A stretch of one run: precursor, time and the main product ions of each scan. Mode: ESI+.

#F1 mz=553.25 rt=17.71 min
masses = np.array([553.26, 551.50, 550.64, 538.01, 536.56, 528.99, 420.18, 419.19, 363.09, 329.16, 285.11, 264.21, 252.65, 145.12])
heights = np.array([100, 3, 3, 3, 3, 3, 4, 4, 4, 3, 3, 3, 3, 3])

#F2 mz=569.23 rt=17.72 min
masses = np.array([569.23, 561.66, 547.55, 530.32, 526.43, 446.24, 445.25, 430.91, 294.94, 291.91, 265.96, 263.97, 158.10, 55.06])
heights = np.array([100, 8, 8, 8, 10, 8, 8, 9, 10, 8, 7, 7, 9, 9])

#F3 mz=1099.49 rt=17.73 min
masses = np.array([572.23, 571.23, 570.66, 570.23, 569.23, 475.34])
heights = np.array([8, 21, 5, 29, 100, 5])

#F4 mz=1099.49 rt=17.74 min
masses = np.array([1007.60, 572.24, 571.23, 570.31, 570.23, 569.23, 569.09, 478.41, 352.11, 349.79, 337.75, 294.94, 226.96, 153.36])
heights = np.array([4, 6, 22, 5, 52, 100, 5, 6, 4, 5, 5, 4, 6, 5])

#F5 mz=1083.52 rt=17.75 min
masses = np.array([805.76, 785.05, 617.74, 591.44, 561.27, 555.26, 554.46, 554.26, 553.26, 531.28, 501.30, 483.16, 143.60, 123.08])
heights = np.array([5, 5, 5, 5, 5, 18, 6, 32, 100, 5, 5, 5, 5, 5])

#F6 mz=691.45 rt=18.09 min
masses = np.array([691.46, 687.43, 681.36, 667.77, 548.45, 523.57, 430.92, 327.16, 311.07, 273.68, 189.09, 139.13, 91.05, 72.73])
heights = np.array([100, 8, 8, 8, 6, 6, 7, 6, 7, 8, 6, 7, 6, 7])

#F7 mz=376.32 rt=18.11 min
masses = np.array([376.32, 374.28, 373.93, 336.53, 325.26, 311.27, 309.19, 296.52, 271.14, 240.90, 198.07, 137.13, 129.98])
heights = np.array([100, 5, 8, 10, 7, 6, 5, 6, 8, 6, 6, 7, 5])

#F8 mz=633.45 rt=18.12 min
masses = np.array([633.51, 633.45, 633.12, 631.12, 630.43, 599.39, 563.47, 562.33, 483.03, 430.93, 368.01, 336.27, 235.15, 151.11])
heights = np.array([19, 100, 12, 22, 7, 7, 6, 6, 7, 6, 10, 7, 6, 8])

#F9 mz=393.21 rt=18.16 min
masses = np.array([393.21, 391.33, 391.28, 331.17, 315.25, 270.97, 261.44, 248.74, 174.99, 159.00, 149.01, 133.83, 109.96, 92.86])
heights = np.array([100, 5, 10, 6, 5, 5, 5, 6, 5, 5, 5, 5, 5, 5])

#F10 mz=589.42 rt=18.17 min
masses = np.array([589.43, 587.43, 551.10, 545.14, 519.43, 484.32, 353.57, 299.07, 252.87, 185.89, 184.89, 183.94, 173.08, 114.05])
heights = np.array([100, 12, 8, 8, 8, 9, 10, 14, 9, 10, 8, 8, 13, 9])

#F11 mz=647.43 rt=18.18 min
masses = np.array([647.43, 647.22, 645.48, 643.40, 603.19, 601.42, 514.09, 465.84, 451.27, 441.68, 328.23, 250.65, 248.17, 102.02])
heights = np.array([100, 6, 7, 6, 7, 6, 7, 7, 6, 6, 6, 7, 6, 7])

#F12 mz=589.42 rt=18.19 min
masses = np.array([589.43, 589.27, 587.53, 525.29, 495.17, 419.48, 388.19, 364.35, 362.94, 285.01, 279.23, 239.11, 173.08, 147.07])
heights = np.array([100, 8, 9, 7, 10, 8, 9, 8, 8, 8, 9, 9, 13, 7])

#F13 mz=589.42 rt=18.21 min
masses = np.array([589.43, 587.56, 585.87, 455.89, 401.39, 335.98, 299.07, 226.88, 184.89, 173.08, 157.09, 103.58, 89.27, 50.97])
heights = np.array([100, 10, 8, 8, 7, 9, 7, 7, 13, 7, 7, 9, 8, 7])

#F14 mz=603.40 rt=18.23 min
masses = np.array([603.40, 570.29, 557.42, 541.05, 488.75, 419.77, 332.92, 325.23, 192.94, 188.99, 184.89, 173.08, 157.09, 129.99])
heights = np.array([100, 5, 5, 6, 5, 5, 5, 5, 5, 6, 7, 8, 5, 9])

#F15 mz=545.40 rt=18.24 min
masses = np.array([545.40, 533.46, 505.33, 498.50, 474.28, 418.14, 400.21, 374.89, 363.20, 184.89, 179.10, 173.08, 135.01, 56.28])
heights = np.array([100, 5, 4, 5, 5, 4, 5, 5, 4, 7, 5, 8, 5, 5])

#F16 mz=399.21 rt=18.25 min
masses = np.array([399.31, 399.21, 397.33, 397.26, 391.53, 376.65, 317.29, 310.42, 265.96, 261.13, 186.91, 113.14, 86.44, 62.34])
heights = np.array([6, 100, 7, 5, 4, 4, 4, 4, 4, 5, 4, 4, 4, 5])

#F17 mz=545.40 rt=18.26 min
masses = np.array([545.40, 545.18, 502.06, 489.34, 474.05, 473.79, 464.11, 385.64, 347.73, 265.96, 173.07, 168.71, 99.67, 80.82])
heights = np.array([100, 6, 6, 6, 6, 6, 7, 6, 7, 9, 15, 8, 7, 6])

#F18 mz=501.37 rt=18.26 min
masses = np.array([501.38, 501.23, 499.38, 498.25, 433.27, 399.22, 391.63, 284.83, 226.95, 224.88, 217.11, 181.46, 173.07, 46.76])
heights = np.array([100, 6, 7, 6, 7, 6, 6, 6, 6, 6, 6, 6, 6, 8])

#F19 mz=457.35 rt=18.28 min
masses = np.array([457.35, 455.31, 455.26, 455.21, 420.87, 386.21, 373.17, 372.21, 347.94, 263.14, 247.90, 224.11, 167.58, 129.99])
heights = np.array([100, 29, 12, 8, 7, 8, 9, 9, 8, 8, 8, 8, 8, 11])

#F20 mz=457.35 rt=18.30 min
masses = np.array([457.35, 455.31, 449.82, 428.82, 425.32, 317.29, 301.13, 291.30, 288.95, 270.17, 253.00, 197.05, 187.14, 115.96])
heights = np.array([100, 21, 3, 4, 3, 3, 3, 3, 3, 3, 3, 3, 3, 3])

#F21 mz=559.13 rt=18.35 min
masses = np.array([559.51, 559.38, 559.30, 559.13, 556.35, 555.26, 545.30, 528.26, 377.95, 345.27, 339.67, 233.18, 174.46, 131.92])
heights = np.array([7, 39, 3, 100, 3, 2, 3, 2, 2, 2, 2, 2, 2, 2])

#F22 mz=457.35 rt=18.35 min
masses = np.array([457.35, 455.31, 455.28, 437.36, 419.41, 414.55, 408.24, 373.22, 333.14, 324.75, 284.09, 275.40, 193.98, 179.01])
heights = np.array([100, 17, 12, 5, 5, 6, 6, 6, 6, 7, 5, 8, 5, 6])

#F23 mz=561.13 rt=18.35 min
masses = np.array([561.13, 559.38, 559.13])
heights = np.array([27, 28, 100])

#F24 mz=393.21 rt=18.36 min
masses = np.array([393.35, 393.21, 393.09, 391.19, 390.31, 377.33, 369.43, 354.04, 349.26, 325.26, 248.12, 189.97, 140.03, 111.27])
heights = np.array([8, 100, 9, 6, 7, 11, 7, 8, 7, 8, 6, 6, 8, 7])

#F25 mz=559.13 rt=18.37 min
masses = np.array([559.38, 559.21, 559.13, 559.05, 557.43, 557.36, 556.35, 513.38, 322.25, 306.64, 304.64, 244.66, 174.12, 153.53])
heights = np.array([14, 2, 100, 3, 1, 2, 4, 1, 1, 1, 1, 1, 1, 1])

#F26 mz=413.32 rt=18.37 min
masses = np.array([413.32, 411.35, 411.20, 376.21, 373.25, 337.03, 307.97, 297.96, 292.52, 232.98, 225.78, 204.22, 189.15, 46.62])
heights = np.array([100, 11, 4, 4, 4, 5, 5, 5, 5, 4, 5, 4, 5, 4])

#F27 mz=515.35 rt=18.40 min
masses = np.array([515.53, 515.44, 515.35, 512.81, 502.31, 429.69, 423.30, 412.84, 326.27, 318.79, 243.94, 207.04, 147.13, 46.85])
heights = np.array([4, 4, 100, 4, 4, 4, 4, 5, 4, 4, 4, 4, 4, 4])

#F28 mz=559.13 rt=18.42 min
masses = np.array([559.52, 559.38, 559.13, 556.85, 556.36, 556.30, 555.37, 498.82, 476.27, 391.46, 331.22, 274.12, 250.18, 173.08])
heights = np.array([16, 70, 100, 16, 18, 12, 10, 11, 10, 13, 11, 11, 10, 14])

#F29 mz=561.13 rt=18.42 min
masses = np.array([561.43, 561.39, 561.13, 559.51, 559.38, 559.12, 558.70, 558.42, 455.32, 389.99, 353.72, 195.39, 173.08, 172.65])
heights = np.array([11, 17, 27, 18, 100, 83, 10, 10, 11, 9, 10, 10, 10, 10])

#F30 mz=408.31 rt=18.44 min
masses = np.array([406.30, 362.30, 278.21, 266.17, 251.18, 250.18, 248.16, 236.16, 222.18, 221.18, 220.17, 206.15, 178.12, 164.10])
heights = np.array([18, 23, 11, 21, 17, 100, 8, 19, 10, 47, 11, 11, 11, 9])

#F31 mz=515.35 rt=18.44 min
masses = np.array([515.35, 513.35, 511.86, 451.30, 369.82, 352.20, 318.80, 294.70, 289.16, 254.05, 228.07, 225.19, 173.08, 88.88])
heights = np.array([100, 10, 10, 9, 8, 9, 8, 11, 9, 10, 9, 9, 8, 9])

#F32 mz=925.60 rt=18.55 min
masses = np.array([925.60, 924.01, 923.02, 922.12, 922.00, 906.94, 882.08, 880.81, 833.74, 317.71, 267.12, 262.14, 241.41, 172.12])
heights = np.array([73, 12, 42, 9, 100, 8, 9, 9, 9, 10, 8, 8, 8, 9])

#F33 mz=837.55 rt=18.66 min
masses = np.array([837.56, 834.72, 833.61, 685.47, 548.42, 455.30, 301.21, 250.22, 215.25, 175.70, 175.12, 174.09, 173.08, 106.81])
heights = np.array([100, 10, 10, 14, 8, 18, 9, 8, 15, 10, 9, 9, 49, 10])

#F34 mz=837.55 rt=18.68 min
masses = np.array([837.55, 455.32, 455.28, 453.26, 409.31, 408.30, 266.17, 246.67, 221.17, 174.09, 173.08, 151.30, 149.57, 70.70])
heights = np.array([100, 31, 21, 12, 23, 15, 11, 12, 23, 10, 31, 10, 11, 10])

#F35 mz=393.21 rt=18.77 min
masses = np.array([393.21, 391.23, 375.10, 372.20, 356.51, 349.19, 315.17, 307.98, 293.82, 212.85, 174.99, 155.04, 129.99, 85.94])
heights = np.array([100, 4, 5, 4, 4, 5, 4, 4, 4, 5, 5, 5, 4, 4])

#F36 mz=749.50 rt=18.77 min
masses = np.array([749.50, 749.11, 747.15, 633.69, 525.81, 520.19, 479.40, 471.26, 442.34, 364.15, 218.10, 175.13, 171.00, 156.06])
heights = np.array([100, 9, 7, 7, 8, 8, 8, 8, 8, 8, 7, 8, 7, 8])

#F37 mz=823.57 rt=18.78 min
masses = np.array([823.56, 823.39, 799.47, 746.75, 456.25, 430.98, 408.31, 252.17, 223.87, 192.14, 161.11, 158.97, 107.96, 106.80])
heights = np.array([100, 10, 11, 12, 10, 12, 12, 11, 11, 10, 11, 10, 10, 16])

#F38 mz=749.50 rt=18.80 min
masses = np.array([749.50, 695.47, 690.99, 652.93, 577.37, 559.43, 459.30, 393.00, 332.96, 313.06, 280.66, 233.17, 217.11, 166.13])
heights = np.array([100, 9, 11, 10, 12, 10, 11, 9, 9, 10, 11, 10, 12, 11])

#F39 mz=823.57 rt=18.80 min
masses = np.array([823.58, 821.70, 821.58, 820.69, 780.99, 750.86, 520.48, 400.90, 363.00, 332.86, 291.91, 288.19, 282.95, 238.88])
heights = np.array([100, 10, 11, 9, 9, 10, 14, 9, 9, 11, 9, 9, 11, 9])

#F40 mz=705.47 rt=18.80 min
masses = np.array([705.64, 705.47, 701.59, 608.43, 510.30, 487.67, 391.94, 371.17, 320.87, 307.19, 305.16, 253.89, 135.01, 123.12])
heights = np.array([7, 100, 8, 7, 7, 7, 8, 8, 7, 9, 8, 8, 7, 7])

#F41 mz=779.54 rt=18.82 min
masses = np.array([779.85, 779.82, 779.55, 779.28, 777.56, 619.54, 585.41, 496.30, 441.30, 435.54, 392.37, 328.84, 322.91, 255.45])
heights = np.array([14, 9, 100, 9, 18, 11, 10, 9, 13, 9, 9, 10, 9, 9])

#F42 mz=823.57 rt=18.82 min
masses = np.array([823.57, 561.49, 532.51, 481.82, 479.34, 405.24, 403.32, 361.21, 337.15, 257.11, 241.14, 177.13, 142.90, 68.42])
heights = np.array([100, 11, 9, 11, 10, 11, 9, 10, 10, 9, 10, 10, 11, 11])

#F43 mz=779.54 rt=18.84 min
masses = np.array([779.55, 779.38, 757.74, 575.07, 452.80, 441.30, 410.35, 384.85, 363.26, 354.90, 311.28, 284.12, 217.11, 184.42])
heights = np.array([100, 6, 6, 6, 6, 11, 6, 6, 6, 6, 6, 6, 6, 6])

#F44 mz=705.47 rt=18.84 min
masses = np.array([705.61, 705.48, 701.40, 650.14, 645.61, 586.21, 563.28, 562.80, 337.13, 272.67, 232.98, 217.14, 213.12, 175.94])
heights = np.array([6, 100, 5, 6, 5, 6, 5, 6, 8, 6, 5, 6, 6, 6])

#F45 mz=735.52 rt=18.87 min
masses = np.array([735.52, 733.33, 732.70, 732.65, 706.50, 689.45, 643.73, 583.89, 441.29, 392.06, 331.89, 318.88, 190.92, 182.97])
heights = np.array([100, 6, 6, 5, 5, 5, 5, 6, 6, 5, 6, 6, 5, 7])

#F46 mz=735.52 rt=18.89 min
masses = np.array([735.52, 733.70, 600.67, 594.50, 529.05, 396.92, 296.98, 251.13, 233.18, 223.21, 217.10, 211.00, 173.08, 168.99])
heights = np.array([100, 4, 4, 4, 5, 4, 4, 4, 4, 4, 4, 5, 4, 5])

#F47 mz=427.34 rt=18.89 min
masses = np.array([427.34, 389.25, 385.23, 384.97, 349.84, 337.15, 313.95, 308.09, 275.14, 239.07, 226.10, 148.09, 139.09, 118.77])
heights = np.array([100, 8, 9, 9, 8, 9, 9, 13, 9, 8, 8, 9, 11, 10])

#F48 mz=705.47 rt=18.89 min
masses = np.array([705.48, 703.52, 703.49, 685.64, 667.41, 569.32, 557.28, 441.02, 437.02, 430.95, 306.92, 223.06, 173.08, 147.12])
heights = np.array([100, 10, 9, 11, 9, 9, 8, 9, 9, 8, 8, 9, 9, 11])

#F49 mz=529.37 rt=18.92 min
masses = np.array([529.37, 527.30, 526.32, 441.28, 426.36, 385.47, 379.21, 378.51, 357.13, 292.44, 253.35, 195.11, 144.07, 127.07])
heights = np.array([100, 7, 9, 8, 6, 8, 7, 7, 6, 6, 9, 7, 6, 7])

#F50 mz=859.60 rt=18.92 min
masses = np.array([859.74, 856.66, 583.89, 442.30, 441.30, 441.00, 424.78, 352.93, 314.09, 277.89, 232.99, 225.00, 178.80, 95.09])
heights = np.array([8, 7, 8, 68, 100, 8, 7, 8, 10, 8, 8, 7, 9, 12])

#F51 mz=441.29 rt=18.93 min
masses = np.array([441.30, 441.10, 440.93, 438.24, 421.37, 361.35, 359.21, 318.84, 315.16, 277.40, 206.06, 149.96, 80.30, 69.38])
heights = np.array([100, 2, 2, 2, 2, 2, 2, 2, 2, 2, 2, 2, 2, 2])

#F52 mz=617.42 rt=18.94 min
masses = np.array([617.42, 615.14, 614.45, 571.42, 401.02, 365.29, 361.15, 331.20, 311.13, 263.23, 261.13, 231.94, 113.89, 79.28])
heights = np.array([100, 12, 7, 7, 8, 7, 7, 8, 7, 7, 8, 7, 7, 7])

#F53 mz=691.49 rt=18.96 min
masses = np.array([691.50, 688.67, 687.44, 625.67, 624.57, 548.48, 547.46, 531.48, 441.30, 366.84, 355.10, 351.54, 217.10, 129.99])
heights = np.array([100, 2, 3, 3, 2, 3, 4, 2, 4, 3, 3, 3, 4, 2])

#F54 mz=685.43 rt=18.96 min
masses = np.array([685.43, 685.36, 683.63, 637.28, 547.94, 529.38, 500.98, 448.09, 441.31, 325.21, 217.09, 215.14, 214.15, 211.24])
heights = np.array([100, 6, 6, 6, 6, 6, 6, 5, 5, 5, 5, 6, 6, 5])

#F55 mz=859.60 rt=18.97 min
masses = np.array([859.52, 592.00, 443.31, 442.37, 442.30, 441.30, 441.24, 354.91, 345.75, 316.57, 315.16, 291.88, 244.08, 198.96])
heights = np.array([9, 7, 15, 7, 35, 100, 7, 7, 9, 6, 8, 7, 7, 7])

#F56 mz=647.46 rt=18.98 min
masses = np.array([647.75, 647.61, 647.47, 647.36, 647.30, 644.87, 551.74, 350.51, 262.91, 241.00, 219.07, 217.10, 187.07, 96.38])
heights = np.array([2, 2, 100, 2, 2, 2, 2, 2, 2, 2, 2, 4, 2, 2])

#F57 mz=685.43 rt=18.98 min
masses = np.array([685.44, 670.52, 668.62, 618.04, 471.17, 468.37, 423.71, 391.22, 351.15, 288.39, 265.15, 221.08, 150.12, 133.09])
heights = np.array([100, 11, 7, 8, 7, 9, 9, 8, 8, 7, 7, 8, 8, 7])

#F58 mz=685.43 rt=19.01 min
masses = np.array([685.44, 617.67, 573.64, 429.73, 409.77, 386.29, 359.03, 343.99, 331.28, 299.26, 293.52, 277.21, 117.04, 81.44])
heights = np.array([100, 9, 9, 12, 9, 12, 16, 10, 9, 10, 12, 11, 9, 12])

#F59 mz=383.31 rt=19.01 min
masses = np.array([383.31, 383.20, 381.24, 333.33, 315.17, 287.26, 251.23, 245.87, 217.11, 201.90, 151.15, 150.92, 85.34, 66.81])
heights = np.array([100, 8, 6, 7, 7, 6, 6, 5, 6, 6, 5, 6, 7, 6])

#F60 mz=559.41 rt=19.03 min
masses = np.array([559.56, 559.52, 559.42, 557.51, 557.44, 555.84, 539.42, 492.98, 483.82, 456.13, 440.39, 404.05, 403.62, 233.06])
heights = np.array([7, 11, 100, 7, 8, 6, 6, 6, 6, 6, 6, 6, 6, 6])

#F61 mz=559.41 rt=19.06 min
masses = np.array([559.67, 559.42, 559.23, 556.30, 504.19, 503.27, 500.19, 499.33, 402.01, 392.48, 388.65, 285.01, 233.94, 174.00])
heights = np.array([3, 100, 3, 4, 3, 3, 3, 3, 3, 3, 3, 3, 3, 3])

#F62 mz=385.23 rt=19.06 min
masses = np.array([385.29, 385.24, 383.31, 378.19, 315.21, 265.01, 243.20, 206.16, 203.94, 181.16, 171.01, 135.00, 88.88, 77.72])
heights = np.array([21, 80, 100, 8, 8, 9, 9, 10, 8, 9, 10, 12, 8, 9])

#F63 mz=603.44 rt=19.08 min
masses = np.array([603.61, 603.44, 601.47, 600.35, 559.05, 538.07, 498.62, 442.29, 437.24, 428.69, 308.91, 221.95, 173.08, 81.75])
heights = np.array([3, 100, 2, 2, 2, 2, 2, 2, 2, 2, 2, 1, 4, 2])

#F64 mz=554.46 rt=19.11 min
masses = np.array([554.46, 551.79, 538.99, 537.49, 537.43, 384.96, 378.29, 339.98, 269.15, 260.95, 217.12, 122.10, 63.53, 46.99])
heights = np.array([39, 36, 35, 36, 100, 36, 41, 39, 37, 37, 44, 34, 37, 35])

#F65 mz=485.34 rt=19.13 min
masses = np.array([485.35, 483.36, 482.27, 443.31, 442.30, 441.29, 419.35, 380.07, 350.04, 317.92, 294.82, 258.17, 95.09, 75.67])
heights = np.array([100, 14, 13, 13, 31, 13, 9, 8, 9, 8, 9, 8, 8, 10])

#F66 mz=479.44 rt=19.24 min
masses = np.array([479.44, 479.35, 477.34, 476.36, 462.43, 461.43, 442.30, 441.30, 422.55, 421.36, 421.04, 322.34, 321.33, 319.16])
heights = np.array([100, 11, 10, 12, 16, 68, 13, 61, 10, 23, 10, 14, 41, 9])

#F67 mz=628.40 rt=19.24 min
masses = np.array([628.40, 626.65, 626.42, 625.93, 625.28, 624.63, 530.43, 459.36, 458.16, 436.39, 386.29, 227.13, 217.10, 137.03])
heights = np.array([100, 11, 16, 9, 12, 10, 9, 10, 9, 9, 10, 10, 14, 10])

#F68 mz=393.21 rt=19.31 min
masses = np.array([393.30, 393.21, 372.21, 369.28, 367.25, 330.23, 312.99, 268.17, 262.14, 193.33, 181.98, 167.04, 123.24, 78.04])
heights = np.array([3, 100, 4, 4, 4, 4, 4, 4, 4, 3, 3, 3, 4, 3])

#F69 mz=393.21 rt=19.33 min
masses = np.array([393.21, 346.12, 322.26, 315.29, 275.45, 261.13, 232.73, 189.88, 184.21, 183.07, 181.20, 165.03, 124.03, 96.05])
heights = np.array([100, 5, 4, 5, 4, 5, 4, 4, 4, 4, 4, 4, 4, 4])

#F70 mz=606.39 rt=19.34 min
masses = np.array([606.39, 604.41, 603.91, 603.50, 603.41, 558.82, 503.25, 455.29, 407.30, 406.75, 405.19, 323.30, 257.12, 173.08])
heights = np.array([100, 13, 11, 13, 20, 11, 9, 11, 10, 9, 10, 9, 9, 25])

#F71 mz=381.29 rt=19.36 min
masses = np.array([381.30, 379.26, 379.19, 333.28, 284.32, 284.29, 250.81, 227.97, 223.45, 207.34, 184.95, 160.31, 137.06, 110.18])
heights = np.array([100, 8, 14, 6, 6, 6, 6, 7, 8, 6, 6, 6, 6, 7])

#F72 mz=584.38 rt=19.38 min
masses = np.array([584.47, 584.38, 581.91, 559.40, 545.33, 518.46, 461.27, 441.29, 362.27, 328.28, 275.01, 269.87, 236.08, 172.46])
heights = np.array([5, 100, 6, 6, 8, 5, 7, 5, 5, 6, 6, 6, 6, 6])

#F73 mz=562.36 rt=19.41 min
masses = np.array([562.37, 560.39, 559.53, 559.41, 559.38, 558.99, 421.05, 377.19, 308.26, 272.26, 265.12, 181.59, 178.11, 177.12])
heights = np.array([100, 26, 8, 22, 18, 8, 9, 8, 9, 8, 11, 9, 8, 8])

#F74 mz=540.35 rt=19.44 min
masses = np.array([540.35, 487.25, 455.27, 447.28, 441.30, 419.13, 417.33, 417.25, 373.05, 323.17, 322.79, 238.87, 122.11, 107.97])
heights = np.array([100, 11, 10, 11, 16, 12, 10, 10, 10, 12, 14, 10, 12, 10])

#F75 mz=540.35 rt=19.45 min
masses = np.array([540.35, 537.87, 529.87, 485.35, 447.05, 441.30, 372.59, 269.99, 267.06, 226.95, 217.10, 188.12, 128.76, 88.53])
heights = np.array([100, 12, 8, 8, 9, 11, 7, 7, 8, 8, 9, 8, 8, 10])

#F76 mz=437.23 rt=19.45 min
masses = np.array([437.23, 435.20, 429.02, 421.35, 390.96, 358.36, 357.36, 339.34, 283.03, 271.15, 262.56, 187.09, 183.18, 152.36])
heights = np.array([100, 11, 9, 16, 11, 12, 27, 24, 10, 9, 12, 10, 9, 12])

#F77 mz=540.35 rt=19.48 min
masses = np.array([540.54, 540.36, 529.36, 442.30, 441.30, 411.76, 276.16, 232.13, 217.11, 197.98, 185.13, 182.90, 151.00, 124.08])
heights = np.array([9, 100, 9, 11, 22, 8, 10, 8, 13, 8, 9, 9, 8, 10])

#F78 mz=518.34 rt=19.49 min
masses = np.array([518.34, 516.35, 516.26, 515.35, 515.26, 507.86, 447.08, 407.31, 389.24, 333.77, 223.07, 191.10, 180.33, 133.09])
heights = np.array([100, 10, 9, 21, 9, 9, 9, 8, 10, 9, 10, 10, 9, 8])

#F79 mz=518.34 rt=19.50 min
masses = np.array([518.34, 516.35, 515.86, 515.22, 507.34, 479.94, 370.50, 336.89, 316.98, 276.15, 256.95, 225.96, 177.11, 150.13])
heights = np.array([100, 5, 4, 5, 4, 5, 4, 4, 4, 5, 4, 4, 6, 4])

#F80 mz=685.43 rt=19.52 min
masses = np.array([685.53, 685.43, 683.59, 683.44, 683.40, 540.85, 523.34, 401.96, 387.51, 323.26, 282.96, 131.08, 74.42, 59.47])
heights = np.array([14, 100, 10, 15, 9, 14, 10, 9, 10, 9, 9, 9, 9, 10])

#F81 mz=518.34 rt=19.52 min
masses = np.array([518.66, 518.34, 516.35, 515.35, 514.98, 507.85, 507.35, 497.29, 477.29, 446.33, 276.15, 240.92, 174.02, 129.94])
heights = np.array([5, 100, 10, 7, 6, 10, 8, 5, 6, 5, 6, 5, 5, 6])

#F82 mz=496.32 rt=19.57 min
masses = np.array([496.33, 494.53, 493.85, 493.34, 493.22, 492.81, 485.34, 483.40, 455.31, 454.29, 441.30, 396.60, 188.66, 123.09])
heights = np.array([100, 8, 6, 6, 8, 6, 8, 6, 11, 6, 7, 8, 7, 6])

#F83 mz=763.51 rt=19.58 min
masses = np.array([763.51, 755.70, 663.48, 633.53, 525.30, 437.20, 422.38, 349.25, 304.98, 258.83, 246.76, 244.05, 184.89, 184.08])
heights = np.array([100, 9, 9, 9, 10, 9, 9, 12, 9, 9, 11, 11, 10, 10])

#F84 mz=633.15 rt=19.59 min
masses = np.array([633.42, 633.15, 631.57, 631.54, 631.44, 629.88, 421.34, 374.12, 373.11, 372.10, 273.70, 273.20, 224.06, 173.08])
heights = np.array([5, 100, 3, 2, 10, 2, 2, 2, 4, 3, 2, 3, 3, 3])

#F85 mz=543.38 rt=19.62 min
masses = np.array([543.39, 541.87, 541.35, 541.30, 540.87, 540.36, 441.72, 405.12, 372.97, 304.92, 294.96, 243.18, 152.15, 56.70])
heights = np.array([100, 11, 10, 11, 17, 10, 13, 11, 9, 10, 10, 10, 10, 9])

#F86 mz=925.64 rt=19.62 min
masses = np.array([925.85, 925.65, 923.02, 922.00, 869.73, 789.98, 723.38, 598.00, 509.03, 363.29, 305.17, 303.91, 261.13, 108.18])
heights = np.array([10, 64, 25, 100, 10, 11, 8, 8, 9, 9, 10, 9, 22, 8])

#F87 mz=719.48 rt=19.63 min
masses = np.array([719.49, 716.46, 671.86, 663.47, 656.51, 635.14, 490.36, 477.33, 337.13, 311.02, 303.14, 272.70, 160.98, 136.01])
heights = np.array([100, 9, 8, 12, 8, 10, 8, 8, 14, 9, 10, 8, 9, 9])

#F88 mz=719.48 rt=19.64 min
masses = np.array([719.49, 603.13, 496.28, 472.42, 441.30, 437.19, 431.27, 391.29, 371.17, 301.16, 277.13, 217.07, 184.89, 106.71])
heights = np.array([100, 7, 8, 8, 11, 8, 8, 8, 7, 8, 9, 8, 8, 9])

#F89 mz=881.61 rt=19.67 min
masses = np.array([881.61, 742.57, 735.29, 623.47, 539.41, 441.31, 440.14, 424.90, 362.91, 337.11, 226.95, 217.10, 108.09, 49.27])
heights = np.array([100, 7, 8, 7, 8, 7, 7, 7, 7, 8, 8, 85, 8, 10])

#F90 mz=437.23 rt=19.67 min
masses = np.array([437.24, 435.23, 395.25, 371.24, 357.35, 339.33, 339.28, 326.59, 301.28, 243.21, 173.08, 167.04, 146.12, 111.11])
heights = np.array([100, 8, 9, 8, 20, 8, 8, 10, 8, 8, 8, 8, 9, 8])

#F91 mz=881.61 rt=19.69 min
masses = np.array([881.83, 881.62, 881.44, 680.19, 638.15, 500.05, 427.04, 397.02, 375.28, 218.11, 217.10, 123.21, 107.79, 106.95])
heights = np.array([11, 100, 9, 8, 10, 8, 8, 8, 8, 25, 100, 9, 7, 8])

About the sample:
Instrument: maXis
Study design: Microbial isolates (bacteria, fungi, cyanobacteria) were cultured from a Peltigera hymenina lichen on different agar media and extracted for LC-MS/MS. The data were co-networked with lichen scrape spectra to assign molecules to producer microbes.
Run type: blank
Data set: Lichen isolates
